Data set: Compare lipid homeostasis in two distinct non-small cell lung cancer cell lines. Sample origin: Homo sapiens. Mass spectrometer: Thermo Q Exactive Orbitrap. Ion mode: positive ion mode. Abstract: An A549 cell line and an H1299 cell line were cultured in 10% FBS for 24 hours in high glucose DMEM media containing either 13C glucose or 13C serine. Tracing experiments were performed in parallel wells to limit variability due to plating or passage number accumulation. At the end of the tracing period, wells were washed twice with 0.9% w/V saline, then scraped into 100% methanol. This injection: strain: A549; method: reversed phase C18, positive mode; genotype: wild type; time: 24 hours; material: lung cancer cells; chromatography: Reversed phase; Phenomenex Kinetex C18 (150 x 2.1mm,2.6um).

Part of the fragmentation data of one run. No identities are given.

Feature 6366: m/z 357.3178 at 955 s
61.0104/58
77.0051/183
79.0208/76
95.0157/999
105.0363/65
117.0723/61
123.0408/45

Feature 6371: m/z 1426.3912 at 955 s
149.0446/263
167.0549/681
221.0836/173
225.0426/669
227.0210/142
239.0942/999
240.0948/207
281.0504/118
285.0092/409
295.1014/134
299.0608/981
300.0606/190
344.9715/138
355.0697/443
356.0705/196
359.0271/626
360.0270/212
415.0331/143
573.4886/135
951.2509/109
1058.4771/117
1088.7758/159

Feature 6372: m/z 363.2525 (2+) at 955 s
57.0700/926
149.0230/999

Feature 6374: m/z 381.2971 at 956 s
83.0857/244
156.0015/211
214.9864/346
253.2329/239
316.7167/233
343.1012/242
381.2954/999

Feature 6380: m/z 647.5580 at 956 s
533.6563/156
539.3488/144
571.0029/149
647.5558/999

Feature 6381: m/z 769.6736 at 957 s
69.0085/94
90.9243/104
197.0110/389
198.9899/141
213.0060/251
214.9855/434
229.0008/999
232.9958/175
247.0123/172
372.4165/114
483.1039/116
655.2902/112
661.1704/140
769.6702/178

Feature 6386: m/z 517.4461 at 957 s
212.1905/968
401.9170/796
413.3677/843
487.4171/999

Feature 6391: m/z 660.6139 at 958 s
153.0032/161
155.0185/246
171.0137/999
356.1417/42
391.3045/344
407.3019/52
643.5870/170

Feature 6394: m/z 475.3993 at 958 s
64.9775/412
95.9666/243
108.9306/245
151.8608/323
171.0136/999
195.0975/300
211.0912/241
357.1475/418

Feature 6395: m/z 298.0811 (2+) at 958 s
282.0500/98
284.0300/205
300.0614/999

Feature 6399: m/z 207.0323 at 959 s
60.0557/797
64.9774/517
121.0997/550
147.1169/755
207.0320/999

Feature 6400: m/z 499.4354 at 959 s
153.0030/205
155.0186/239
171.0135/999
223.1174/58
239.1119/155
391.3044/108
475.3968/71

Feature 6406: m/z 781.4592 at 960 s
95.0858/846
144.1627/765
227.7838/626
315.2946/692
329.9036/678
505.5714/999
675.2482/783

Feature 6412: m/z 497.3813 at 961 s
91.9974/622
164.0738/463
199.8190/419
497.3783/999

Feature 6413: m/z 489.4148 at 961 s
50.5819/817
52.4385/745
106.8320/999
144.4719/982

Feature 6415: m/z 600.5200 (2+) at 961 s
50.7802/94
57.0699/406
70.8724/120
71.0853/579
81.0697/152
85.1012/450
95.0852/426
155.1427/353
172.3321/152
177.3781/137
183.1732/154
195.5659/140
223.2977/133
235.2285/124
383.3131/647
411.3444/999
521.3102/158

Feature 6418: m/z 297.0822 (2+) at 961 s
281.0500/99
283.0297/196
299.0609/999

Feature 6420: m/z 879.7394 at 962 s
106.1041/199
184.0730/999
345.1905/185
879.7265/397

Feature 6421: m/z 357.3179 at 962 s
61.0105/62
77.0053/139
79.0207/58
93.0362/47
95.0157/999
105.0363/72
117.0727/76

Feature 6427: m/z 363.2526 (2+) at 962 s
57.0700/999
149.0230/970

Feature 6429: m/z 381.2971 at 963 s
62.9817/225
72.8784/197
156.0365/217
198.1489/237
228.7892/301
229.0002/405
260.2893/259
272.7442/348
381.2953/999

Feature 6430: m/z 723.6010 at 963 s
60.0553/100
66.9155/77
144.1747/129
261.0996/95
664.4815/103
723.5993/999

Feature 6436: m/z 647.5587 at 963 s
58.9295/171
85.1010/180
89.0843/160
104.9058/179
119.1492/270
264.2683/999
265.2724/411
321.3076/199
414.7895/234
647.5549/875

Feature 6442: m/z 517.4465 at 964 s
71.0974/684
103.1006/784
237.8024/806
361.1525/999
363.9889/879
438.1708/946

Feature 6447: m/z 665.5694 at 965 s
63.9303/190
89.8862/178
91.9909/201
100.1120/999
204.2105/172
259.2882/187
264.2681/230
366.3703/340
381.3834/545
383.3995/959
483.9866/211
647.6389/433
665.5673/420

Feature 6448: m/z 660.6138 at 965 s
91.9976/55
153.0031/172
155.0187/198
171.0135/999
391.3050/317
643.5872/179

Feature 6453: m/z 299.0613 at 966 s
62.9819/76
73.0467/74
91.0572/82
91.9917/117
135.0023/53
226.0441/51
227.0387/99
230.0109/46
268.9962/145
281.0577/72
283.0487/356
285.0276/999
299.0612/235

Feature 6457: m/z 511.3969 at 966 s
54.8226/739
56.1752/651
66.5656/746
73.6599/750
116.8224/808
136.7334/842
140.6169/848
236.3456/999

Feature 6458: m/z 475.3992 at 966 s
64.9773/264
68.0913/241
105.9114/256
155.0159/203
171.0139/999
327.3458/244
356.0495/249
357.1447/283

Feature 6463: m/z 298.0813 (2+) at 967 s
282.0508/92
284.0301/191
300.0615/999

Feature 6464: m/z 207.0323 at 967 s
60.0556/999
64.9772/291
89.0109/311
91.9915/620
119.0850/417
207.0327/833

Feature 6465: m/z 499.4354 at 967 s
153.0028/201
155.0186/196
171.0135/999
223.1176/40
239.1122/175
391.3040/100
475.3963/90

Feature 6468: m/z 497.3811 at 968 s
55.0087/287
76.0889/354
195.9457/370
325.0546/399
404.4130/380
458.9063/412
497.3780/999

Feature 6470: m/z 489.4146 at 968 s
66.9824/424
91.9921/999
94.0674/490
169.8154/475
196.8466/531
272.7263/581

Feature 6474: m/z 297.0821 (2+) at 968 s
281.0500/94
283.0297/191
299.0609/999

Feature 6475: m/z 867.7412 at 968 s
95.0855/282
154.8901/269
210.9748/255
235.9039/253
270.0788/256
318.7351/307
620.9689/279
867.7322/999

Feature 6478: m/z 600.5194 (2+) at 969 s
53.0034/123
57.0699/288
59.4971/144
67.0541/160
68.2321/144
71.0854/662
81.0697/460
81.1796/164
85.1010/295
95.0855/610
155.1426/514
159.7507/156
167.2949/206
225.4067/180
383.3143/855
411.3436/999

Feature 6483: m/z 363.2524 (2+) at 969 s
57.0700/840
149.0231/999

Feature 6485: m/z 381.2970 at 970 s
62.9467/168
87.1022/176
91.9914/420
146.8190/209
280.8029/198
381.2923/999

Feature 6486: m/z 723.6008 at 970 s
103.9627/91
194.1046/87
442.8546/103
496.2841/85
501.7425/88
723.6018/999

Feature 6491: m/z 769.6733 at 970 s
63.8914/99
65.9562/102
81.8943/106
91.9978/251
187.2259/127
197.0115/220
198.9904/127
213.0061/338
214.9857/327
229.0015/999
230.9815/161
247.0128/134
492.2544/167
550.0530/129
599.0104/133
769.6661/320

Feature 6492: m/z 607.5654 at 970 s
57.0700/999
68.9542/275
71.0852/664
81.0698/392
85.1011/609
88.9426/270
95.0853/683
97.1009/376
109.1008/501
282.1194/351
313.3477/332
357.6715/361
484.9004/381
607.5605/618

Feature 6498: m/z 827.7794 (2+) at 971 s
58.0941/152
61.1589/190
71.0854/436
72.0889/172
83.0855/212
85.1012/344
95.0856/285
96.0890/239
104.2989/194
123.1161/213
129.6867/186
210.6921/208
553.5071/999
554.5137/540
685.7946/257

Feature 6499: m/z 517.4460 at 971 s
62.9554/769
84.0729/947
88.8615/797
135.8232/790
141.0889/822
195.0975/999
355.9730/885
389.9891/959

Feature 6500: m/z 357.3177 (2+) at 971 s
61.0104/67
77.0050/199
79.0208/46
93.0368/55
95.0157/999
105.0364/90
113.0261/45
117.0730/69
123.0412/44
131.0885/50

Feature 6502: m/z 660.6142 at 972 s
91.9981/67
153.0029/187
155.0180/175
171.0135/999
391.3040/332
407.2992/62
586.1873/44
643.5858/190

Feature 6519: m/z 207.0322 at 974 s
60.0556/872
110.1203/307
133.1011/323
133.8254/320
189.0897/344
207.0314/999

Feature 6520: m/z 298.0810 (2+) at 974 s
282.0507/108
284.0300/185
300.0616/999

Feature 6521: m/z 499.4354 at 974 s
153.0031/189
155.0187/225
171.0136/999
239.1127/132
391.3036/57
475.3977/54

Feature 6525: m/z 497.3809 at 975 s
53.0505/291
62.9392/281
70.0044/343
79.8759/316
87.9738/315
106.9557/322
107.1185/374
130.9861/301
222.1839/321
309.2281/326
356.0144/481
447.3178/348
485.5593/470
497.3779/999

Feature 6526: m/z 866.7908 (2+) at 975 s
60.0557/999
61.1272/62
66.8932/58
91.9973/87
108.6606/72
129.4094/90
139.4544/76
144.1652/74
154.1789/97
184.0736/98
202.4038/76
215.4869/79
272.7784/87
357.2551/75
696.4062/84
700.9044/78

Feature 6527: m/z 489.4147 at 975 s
62.6773/612
63.3178/564
64.5586/639
77.6241/667
91.3115/696
98.6419/678
160.3784/786
224.9127/814
245.4362/785
279.1075/999
281.2090/788

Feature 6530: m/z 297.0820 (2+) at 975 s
281.0502/99
283.0298/184
299.0609/999

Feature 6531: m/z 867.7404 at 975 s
63.0183/229
95.0854/291
110.0294/231
121.1405/231
199.1208/225
214.1747/239
402.0093/254
585.4810/260
867.7307/999

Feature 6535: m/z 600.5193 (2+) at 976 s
57.0700/229
67.0541/118
68.4686/98
71.0854/289
81.0697/298
85.1009/208
89.0312/110
90.8198/120
93.2517/123
95.0854/262
120.6414/108
155.1426/396
227.8163/110
347.2444/107
383.3135/462
406.0059/117
411.3452/999
439.3773/164
543.0054/130

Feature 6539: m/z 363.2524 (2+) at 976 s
57.0700/917
149.0231/999

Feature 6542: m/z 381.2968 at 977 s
82.9239/202
123.1098/222
176.1888/235
204.2439/214
229.9150/286
247.2259/232
302.9906/242
326.7449/237
381.2966/999

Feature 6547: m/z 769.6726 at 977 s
59.9972/85
197.0121/151
198.9906/97
213.0056/221
214.9851/440
229.0008/999
247.0115/125
252.8888/74
313.0364/82
769.6782/124

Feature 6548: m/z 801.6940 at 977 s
91.9978/999
146.9815/464
169.0680/464
184.0732/589
497.9807/540
505.5529/640
801.6826/857

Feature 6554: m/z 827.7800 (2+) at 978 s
71.0854/404
77.2282/137
81.0698/237
83.0853/196
85.1012/245
89.3619/155
91.9978/171
95.0854/335
96.0879/236
109.1007/353
155.2962/153
184.0727/218
348.6587/178
358.5063/163
552.5039/355
553.5060/999
554.5093/870
580.7491/221
593.5703/178
721.0945/191
750.4025/176

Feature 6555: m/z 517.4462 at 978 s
91.9917/999
191.0163/568
419.9235/659
508.1118/573

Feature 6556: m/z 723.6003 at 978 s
75.9646/108
107.0621/107
118.9134/97
510.0584/137
697.3320/123
723.5974/999

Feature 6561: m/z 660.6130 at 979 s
137.0084/41
153.0030/204
155.0187/183
171.0137/999
355.2042/40
391.3058/326
407.3012/76
417.2836/43
456.5396/41
643.5862/233
